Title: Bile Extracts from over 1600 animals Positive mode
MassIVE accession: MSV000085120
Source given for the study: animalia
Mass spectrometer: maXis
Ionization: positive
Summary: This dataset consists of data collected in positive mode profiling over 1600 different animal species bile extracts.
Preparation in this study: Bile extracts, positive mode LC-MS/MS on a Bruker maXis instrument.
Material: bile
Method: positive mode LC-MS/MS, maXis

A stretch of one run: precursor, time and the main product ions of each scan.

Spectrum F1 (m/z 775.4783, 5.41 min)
mass/charge | height %
:--- | :---
481.295 | 100
482.299 | 35
463.287 | 27
401.343 | 18
483.296 | 8
464.291 | 7
383.330 | 7
402.346 | 6
465.281 | 3

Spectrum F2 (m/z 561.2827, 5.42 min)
mass/charge | height %
:--- | :---
561.282 | 100
142.941 | 52
144.941 | 3
142.886 | 2
201.163 | 2
442.309 | 2
293.055 | 2

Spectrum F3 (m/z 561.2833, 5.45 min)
mass/charge | height %
:--- | :---
561.283 | 100
142.943 | 77
144.940 | 4
559.274 | 3

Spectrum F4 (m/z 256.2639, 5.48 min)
mass/charge | height %
:--- | :---
256.266 | 100
102.099 | 6
149.141 | 4
225.077 | 3
97.075 | 3
107.050 | 3
166.081 | 3

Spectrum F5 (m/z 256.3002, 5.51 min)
mass/charge | height %
:--- | :---
256.301 | 100
254.241 | 5
227.074 | 5
95.050 | 5
115.055 | 5
197.147 | 5
105.077 | 4
149.103 | 4

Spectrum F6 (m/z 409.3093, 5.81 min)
mass/charge | height %
:--- | :---
253.197 | 100
409.308 | 92
255.211 | 87
159.122 | 76
213.168 | 66
254.203 | 53
145.106 | 49
147.121 | 48
227.178 | 44
109.104 | 43
201.170 | 41
187.150 | 39
215.183 | 37
171.120 | 37
239.179 | 35
173.135 | 32
143.088 | 31
161.135 | 31

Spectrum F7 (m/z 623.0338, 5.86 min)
mass/charge | height %
:--- | :---
540.006 | 100
623.030 | 94
477.991 | 45
558.014 | 32
475.993 | 25
393.970 | 23
413.974 | 20
455.986 | 19
415.968 | 16
331.953 | 14
289.944 | 11
351.958 | 10
541.006 | 9
457.991 | 8
352.943 | 7
539.895 | 6
373.965 | 6
291.940 | 6

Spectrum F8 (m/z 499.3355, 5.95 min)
mass/charge | height %
:--- | :---
499.340 | 100
184.075 | 26
497.326 | 13
105.076 | 8
185.077 | 7
184.032 | 6
399.323 | 6
133.110 | 5
227.157 | 5
496.252 | 5
125.008 | 5
147.113 | 5
496.310 | 5
271.195 | 5
136.127 | 5
381.315 | 4
299.244 | 4
159.117 | 4

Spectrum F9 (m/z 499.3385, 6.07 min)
mass/charge | height %
:--- | :---
499.339 | 100
159.125 | 11
229.203 | 5
184.074 | 5
399.318 | 5
274.208 | 4
149.140 | 4
291.222 | 4
383.309 | 4
455.315 | 4
185.135 | 3
497.385 | 3
107.073 | 3
159.099 | 3
213.163 | 3
293.116 | 3
169.088 | 3
124.125 | 3

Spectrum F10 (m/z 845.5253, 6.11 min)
mass/charge | height %
:--- | :---
845.523 | 100
371.162 | 2
501.343 | 2
277.211 | 1
133.087 | 1
177.122 | 1
184.072 | 1
278.219 | 1
175.094 | 1
136.139 | 1
511.165 | 1
842.556 | 1
175.123 | 1
163.116 | 1
418.225 | 1
841.564 | 1
206.068 | 1
525.333 | 1

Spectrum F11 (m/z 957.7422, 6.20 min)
mass/charge | height %
:--- | :---
425.340 | 100
443.351 | 69
426.343 | 30
444.351 | 20
255.216 | 10
423.331 | 6
443.277 | 6
441.336 | 5
253.192 | 5
273.226 | 4
445.359 | 3
271.207 | 3

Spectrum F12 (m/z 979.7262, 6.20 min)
mass/charge | height %
:--- | :---
501.351 | 100
502.352 | 37
425.345 | 10
499.319 | 8
499.341 | 8
519.371 | 7
444.360 | 7
502.290 | 7
500.333 | 6
443.351 | 5
497.406 | 5
501.253 | 5
503.359 | 4
535.349 | 3

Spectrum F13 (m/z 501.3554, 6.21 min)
mass/charge | height %
:--- | :---
501.353 | 100
499.340 | 14
121.065 | 2
499.237 | 1
103.044 | 1
166.072 | 1
223.075 | 1
443.323 | 1
483.346 | 1
372.172 | 1
426.344 | 1
279.033 | 1
383.165 | 1
455.357 | 1
440.328 | 1
143.092 | 1
158.973 | 1

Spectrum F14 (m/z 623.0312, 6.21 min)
mass/charge | height %
:--- | :---
540.007 | 100
623.032 | 98
477.989 | 39
558.021 | 34
475.993 | 20
455.987 | 18
393.969 | 18
413.979 | 14
415.969 | 14
331.956 | 13
541.013 | 12
351.961 | 8
457.984 | 8
353.956 | 6
287.949 | 6
289.946 | 6
292.927 | 6
373.964 | 5

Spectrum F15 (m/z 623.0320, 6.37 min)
mass/charge | height %
:--- | :---
540.004 | 100
623.035 | 90
477.989 | 37
558.017 | 29
475.996 | 25
393.970 | 22
455.988 | 20
413.980 | 17
415.973 | 15
331.954 | 12
541.010 | 11
351.961 | 9
353.956 | 8
289.944 | 7
269.939 | 6
457.983 | 6
329.961 | 5
559.018 | 5

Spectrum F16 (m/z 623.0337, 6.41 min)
mass/charge | height %
:--- | :---
540.008 | 100
623.032 | 95
477.988 | 40
558.017 | 37
393.973 | 26
475.994 | 21
455.992 | 21
413.975 | 19
541.006 | 15
415.974 | 13
331.956 | 12
351.961 | 10
457.984 | 9
289.946 | 8
478.978 | 8
309.954 | 7
291.941 | 6
395.969 | 5

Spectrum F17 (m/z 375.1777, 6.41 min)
mass/charge | height %
:--- | :---
375.180 | 100
135.117 | 5
248.168 | 5
204.093 | 4
116.035 | 4

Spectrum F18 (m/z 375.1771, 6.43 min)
mass/charge | height %
:--- | :---
375.178 | 100
373.233 | 11
341.201 | 11
335.191 | 8
315.184 | 7
131.090 | 6
342.206 | 6
211.142 | 5
292.925 | 5
282.835 | 5

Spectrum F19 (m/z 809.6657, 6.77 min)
mass/charge | height %
:--- | :---
184.074 | 100
369.312 | 58
351.306 | 20
370.320 | 20
352.311 | 10
200.956 | 9
119.095 | 8
229.192 | 8
243.205 | 8
213.169 | 8
199.101 | 7
399.206 | 7
215.184 | 7
234.205 | 6
107.962 | 6
271.175 | 6
227.151 | 6
343.216 | 6

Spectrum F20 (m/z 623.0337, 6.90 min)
mass/charge | height %
:--- | :---
540.008 | 100
623.033 | 85
477.991 | 51
558.021 | 35
393.967 | 26
475.999 | 25
455.982 | 21
413.975 | 19
541.011 | 18
307.225 | 16
415.968 | 13
331.951 | 13
351.964 | 12
269.941 | 10
287.945 | 9
289.941 | 9
329.964 | 9
539.903 | 9

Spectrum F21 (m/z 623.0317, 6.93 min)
mass/charge | height %
:--- | :---
540.005 | 100
623.030 | 85
477.990 | 46
558.017 | 36
475.993 | 22
393.970 | 20
413.975 | 18
455.988 | 18
307.227 | 14
331.950 | 13
415.972 | 13
341.169 | 11
351.962 | 11
541.009 | 10
289.946 | 10
245.080 | 9
478.982 | 8
559.027 | 7

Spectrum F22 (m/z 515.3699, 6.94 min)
mass/charge | height %
:--- | :---
515.369 | 100
513.360 | 13
465.225 | 9
513.311 | 7
399.181 | 6
137.052 | 6
119.093 | 6
203.019 | 5
385.159 | 5
495.357 | 5
331.195 | 5
153.093 | 5
403.188 | 5
161.139 | 5

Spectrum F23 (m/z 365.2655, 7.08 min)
mass/charge | height %
:--- | :---
365.263 | 100
184.077 | 16
264.269 | 5
109.103 | 4
137.130 | 3
199.045 | 3
167.097 | 3
149.135 | 3

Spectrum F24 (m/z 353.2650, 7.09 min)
mass/charge | height %
:--- | :---
184.074 | 100
264.271 | 41
125.005 | 15
265.277 | 10
351.283 | 8
115.043 | 7
146.115 | 7
293.180 | 6
126.015 | 6
185.074 | 6
241.214 | 6

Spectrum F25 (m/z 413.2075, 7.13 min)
mass/charge | height %
:--- | :---
413.212 | 100
215.060 | 9
245.066 | 8
119.095 | 7
147.121 | 7
127.120 | 7
388.256 | 6
159.118 | 6
331.148 | 6
388.875 | 6
95.088 | 5
166.991 | 5

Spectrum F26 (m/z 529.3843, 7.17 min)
mass/charge | height %
:--- | :---
529.385 | 100
413.214 | 10
461.227 | 5
413.175 | 5
527.369 | 5
479.248 | 4
479.195 | 3
166.099 | 3
177.169 | 3
159.129 | 2
527.278 | 2
414.207 | 2

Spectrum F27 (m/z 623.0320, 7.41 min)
mass/charge | height %
:--- | :---
623.030 | 100
540.005 | 98
477.988 | 42
558.018 | 38
393.970 | 33
475.993 | 32
455.978 | 24
415.976 | 17
541.005 | 17
413.975 | 15
331.948 | 14
289.943 | 12
351.961 | 11
457.988 | 9
309.948 | 9
287.949 | 8
395.973 | 8
496.004 | 6

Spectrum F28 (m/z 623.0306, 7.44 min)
mass/charge | height %
:--- | :---
540.006 | 100
623.031 | 89
477.986 | 56
558.014 | 41
455.986 | 32
393.975 | 27
475.994 | 24
415.972 | 19
331.954 | 17
541.009 | 16
413.972 | 15
351.963 | 9
269.934 | 8
478.990 | 8
353.960 | 7
333.945 | 7
373.964 | 7
457.983 | 6

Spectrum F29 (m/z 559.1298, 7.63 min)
mass/charge | height %
:--- | :---
559.130 | 100
557.388 | 8
225.050 | 8
227.038 | 7
119.083 | 6
184.078 | 5
246.127 | 5
300.070 | 5
239.131 | 5
248.171 | 4
126.108 | 4

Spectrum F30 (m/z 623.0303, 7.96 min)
mass/charge | height %
:--- | :---
540.004 | 100
623.029 | 78
477.990 | 46
558.023 | 40
455.990 | 25
475.993 | 25
393.966 | 25
413.979 | 20
415.971 | 18
289.943 | 14
351.963 | 13
541.002 | 12
353.955 | 11
331.946 | 10
478.984 | 9
329.964 | 8
457.988 | 7
391.966 | 7

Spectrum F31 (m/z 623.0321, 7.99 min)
mass/charge | height %
:--- | :---
540.006 | 100
623.030 | 89
477.990 | 42
558.016 | 32
475.992 | 30
393.966 | 27
455.987 | 21
413.974 | 16
541.008 | 16
331.948 | 16
415.973 | 12
290.930 | 10
559.014 | 9
457.986 | 8
287.950 | 8
352.933 | 7
478.990 | 6
371.973 | 6

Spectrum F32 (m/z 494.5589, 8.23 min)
mass/charge | height %
:--- | :---
494.564 | 100
270.308 | 7
244.833 | 5
184.062 | 4
492.356 | 4
240.145 | 4
492.448 | 4
147.130 | 3
255.109 | 3
105.060 | 3
135.013 | 3
104.105 | 3

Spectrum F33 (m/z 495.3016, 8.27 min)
mass/charge | height %
:--- | :---
495.302 | 100
270.320 | 56
184.888 | 50
493.321 | 27
158.966 | 26
492.366 | 25
95.094 | 22
95.056 | 20
323.254 | 19
134.990 | 18
493.385 | 18
270.289 | 17
181.084 | 17

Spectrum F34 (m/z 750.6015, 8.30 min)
mass/charge | height %
:--- | :---
413.265 | 100
184.077 | 60
414.267 | 23
301.135 | 16
570.510 | 12
135.007 | 10
226.950 | 8
186.090 | 8
415.269 | 8
694.524 | 8
185.076 | 8
227.124 | 7
282.239 | 7
200.937 | 6
192.007 | 6
747.531 | 6
175.045 | 6
336.063 | 6

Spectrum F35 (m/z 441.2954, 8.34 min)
mass/charge | height %
:--- | :---
441.292 | 100
315.159 | 14
184.885 | 11
347.330 | 6
161.128 | 6
176.067 | 5
173.067 | 5

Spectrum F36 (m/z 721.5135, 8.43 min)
mass/charge | height %
:--- | :---
184.075 | 100
719.556 | 11
200.952 | 10
326.903 | 10
442.317 | 9
244.960 | 9
718.531 | 8
378.911 | 8
441.293 | 8
310.929 | 7
185.077 | 7
226.953 | 7
184.023 | 7
135.006 | 6
186.084 | 6
309.201 | 6
374.139 | 6
719.499 | 6

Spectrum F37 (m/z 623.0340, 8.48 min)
mass/charge | height %
:--- | :---
540.008 | 100
623.031 | 83
558.017 | 48
477.993 | 42
393.971 | 30
475.996 | 24
413.980 | 20
455.984 | 18
289.941 | 15
351.955 | 13
415.966 | 13
331.959 | 11
290.933 | 10
541.010 | 9
329.959 | 9
457.975 | 8
216.923 | 8
478.993 | 7

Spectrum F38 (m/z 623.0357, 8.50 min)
mass/charge | height %
:--- | :---
540.006 | 100
623.028 | 73
477.992 | 38
558.022 | 27
475.992 | 25
455.988 | 18
393.971 | 17
331.956 | 14
415.970 | 14
413.978 | 10
539.927 | 10
289.941 | 10
541.009 | 9
351.959 | 8
287.948 | 8
354.941 | 7
373.964 | 7
457.980 | 7

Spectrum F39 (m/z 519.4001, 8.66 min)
mass/charge | height %
:--- | :---
519.405 | 100
517.415 | 72
270.315 | 35
517.375 | 32
298.335 | 31
184.891 | 26
244.984 | 17
158.967 | 16
199.181 | 15
517.307 | 15
252.879 | 15

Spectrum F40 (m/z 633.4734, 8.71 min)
mass/charge | height %
:--- | :---
631.452 | 100
226.954 | 24
158.972 | 12
631.337 | 11
226.927 | 8
294.865 | 8
335.255 | 6
349.240 | 5
142.946 | 5
95.092 | 5
630.508 | 4
294.938 | 4
351.236 | 4
163.123 | 4
321.234 | 4
176.077 | 4
433.019 | 4
244.964 | 4

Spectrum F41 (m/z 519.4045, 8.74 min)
mass/charge | height %
:--- | :---
519.403 | 100
184.891 | 33
517.416 | 20
517.379 | 18
226.946 | 11
177.123 | 11
218.930 | 11
142.937 | 9
321.243 | 9
270.317 | 9

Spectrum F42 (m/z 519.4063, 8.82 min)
mass/charge | height %
:--- | :---
517.410 | 100
135.002 | 30
516.440 | 30
176.994 | 29
264.214 | 29
270.312 | 29
189.125 | 29
346.873 | 29
120.101 | 28
517.512 | 27
158.959 | 27
136.124 | 27
473.310 | 26

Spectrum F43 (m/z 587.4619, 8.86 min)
mass/charge | height %
:--- | :---
587.456 | 100
585.451 | 15
519.405 | 13
226.938 | 11
184.890 | 9
158.969 | 8
323.217 | 8
585.597 | 8
309.179 | 7
200.952 | 7
585.400 | 6
302.867 | 6
383.015 | 6
137.085 | 5
557.451 | 5
216.898 | 5
515.483 | 5

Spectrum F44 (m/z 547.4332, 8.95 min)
mass/charge | height %
:--- | :---
547.434 | 100
545.456 | 42
545.385 | 32
184.893 | 28
226.952 | 22
252.881 | 16
296.910 | 15
121.109 | 12
544.428 | 12
141.023 | 12
158.965 | 11
175.036 | 11
463.407 | 11
268.917 | 11

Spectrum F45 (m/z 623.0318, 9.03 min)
mass/charge | height %
:--- | :---
623.032 | 100
540.001 | 88
477.989 | 44
558.015 | 43
455.980 | 21
393.965 | 20
226.947 | 20
216.928 | 19
289.942 | 16
621.475 | 16
475.998 | 14
287.955 | 14
331.948 | 14
413.976 | 14
539.935 | 13
415.977 | 12
267.944 | 11
158.967 | 11

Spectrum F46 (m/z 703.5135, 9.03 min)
mass/charge | height %
:--- | :---
226.955 | 100
703.512 | 69
158.965 | 29
184.076 | 26
701.550 | 10
294.928 | 7
362.824 | 6
438.925 | 6
226.880 | 6
200.948 | 6
158.944 | 6
317.199 | 5
561.474 | 5
134.999 | 5
443.338 | 5
634.468 | 5
162.945 | 5
387.307 | 5

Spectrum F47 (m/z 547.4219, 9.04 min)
mass/charge | height %
:--- | :---
547.429 | 100
545.461 | 55
216.929 | 38
184.886 | 30
545.415 | 29
298.337 | 17
299.352 | 17
164.927 | 16
226.887 | 15
226.960 | 14
176.047 | 11
142.030 | 11
487.410 | 11
174.037 | 11
200.963 | 10
343.230 | 10

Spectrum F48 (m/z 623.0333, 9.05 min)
mass/charge | height %
:--- | :---
540.006 | 100
623.025 | 87
477.986 | 41
558.018 | 39
475.994 | 34
226.947 | 24
393.967 | 24
415.973 | 22
216.926 | 22
331.954 | 20
413.981 | 19
621.474 | 17
455.987 | 15
311.291 | 13
540.998 | 12
478.980 | 12
456.992 | 11
290.924 | 11

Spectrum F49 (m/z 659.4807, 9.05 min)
mass/charge | height %
:--- | :---
659.487 | 100
158.975 | 14
252.875 | 12
226.954 | 11
216.935 | 11
218.920 | 6
657.489 | 6
320.860 | 6
184.895 | 5
251.093 | 5
351.262 | 5
417.333 | 5
559.427 | 5
224.893 | 4
489.427 | 4
162.062 | 4
279.178 | 4
185.895 | 4

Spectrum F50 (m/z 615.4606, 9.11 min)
mass/charge | height %
:--- | :---
615.458 | 100
323.215 | 26
613.464 | 11
216.934 | 10
324.216 | 10
351.253 | 10
158.964 | 9
613.502 | 9
352.224 | 6
543.343 | 5
613.423 | 4
323.179 | 4
360.991 | 4
176.115 | 4

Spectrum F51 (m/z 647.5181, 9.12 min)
mass/charge | height %
:--- | :---
647.515 | 100
645.488 | 25
226.962 | 8
644.480 | 7
206.896 | 6
232.917 | 6
575.404 | 6
226.935 | 6
216.938 | 5
576.430 | 5
588.498 | 5
164.917 | 5
225.035 | 5
155.100 | 5
576.489 | 5
119.096 | 4
135.006 | 4
174.091 | 4

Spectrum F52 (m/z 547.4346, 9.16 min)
mass/charge | height %
:--- | :---
547.436 | 100
545.449 | 52
545.425 | 46
216.920 | 23
184.887 | 21
121.100 | 20
216.898 | 15
545.580 | 14
95.090 | 14
286.988 | 14
142.961 | 12
174.970 | 11

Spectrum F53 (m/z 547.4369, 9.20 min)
mass/charge | height %
:--- | :---
545.397 | 100
545.440 | 98
216.927 | 53
184.893 | 39
158.966 | 34
507.378 | 32
294.877 | 28
210.929 | 25
113.133 | 25
505.333 | 24
107.971 | 24
124.087 | 22
310.915 | 21
216.892 | 21

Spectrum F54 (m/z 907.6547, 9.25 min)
mass/charge | height %
:--- | :---
907.659 | 100
226.955 | 63
362.922 | 32
430.909 | 22
294.941 | 17
200.956 | 15
905.731 | 8
498.899 | 8
216.923 | 8
703.562 | 7
219.056 | 7
624.513 | 7
470.835 | 6
311.012 | 6
326.899 | 6
565.190 | 6
853.741 | 6
366.888 | 5

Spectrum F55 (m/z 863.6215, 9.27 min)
mass/charge | height %
:--- | :---
863.624 | 100
226.954 | 28
216.920 | 11
352.897 | 7
200.935 | 7
135.006 | 6
589.482 | 6
362.915 | 5
363.204 | 5
354.892 | 5
169.196 | 5
320.858 | 5
284.913 | 4
158.968 | 4
217.928 | 4

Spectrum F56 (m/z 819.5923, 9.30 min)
mass/charge | height %
:--- | :---
819.599 | 100
216.919 | 14
226.954 | 13
817.598 | 6
218.925 | 4
184.075 | 4
284.896 | 4
272.977 | 3
689.639 | 3
352.869 | 3
546.768 | 3
328.867 | 3
588.470 | 3
382.859 | 3
817.469 | 3

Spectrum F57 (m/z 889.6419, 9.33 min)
mass/charge | height %
:--- | :---
226.951 | 100
607.895 | 47
216.923 | 43
887.550 | 28
586.523 | 27
354.889 | 26
420.877 | 25
615.470 | 24
625.473 | 24
582.817 | 23
690.978 | 23
886.662 | 23
757.484 | 23
666.734 | 22
497.440 | 22

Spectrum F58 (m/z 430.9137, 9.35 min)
mass/charge | height %
:--- | :---
158.970 | 100
226.954 | 24
158.932 | 14
429.315 | 10
429.261 | 6
159.977 | 5

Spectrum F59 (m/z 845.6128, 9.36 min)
mass/charge | height %
:--- | :---
845.616 | 100
226.956 | 22
200.953 | 19
158.970 | 13
336.915 | 6
569.394 | 5
707.556 | 5
216.923 | 5
227.952 | 5
243.946 | 5
228.008 | 5
216.903 | 4
515.908 | 4
201.002 | 4
310.818 | 4
218.896 | 4
231.065 | 4
176.070 | 4

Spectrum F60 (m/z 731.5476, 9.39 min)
mass/charge | height %
:--- | :---
731.543 | 100
226.954 | 26
184.078 | 13
158.971 | 11
200.949 | 8
320.873 | 5
392.889 | 4
294.943 | 4
388.859 | 4
267.156 | 4
506.393 | 4
661.532 | 3
345.278 | 3
250.880 | 3
474.400 | 3
209.086 | 3
394.854 | 3
460.830 | 3
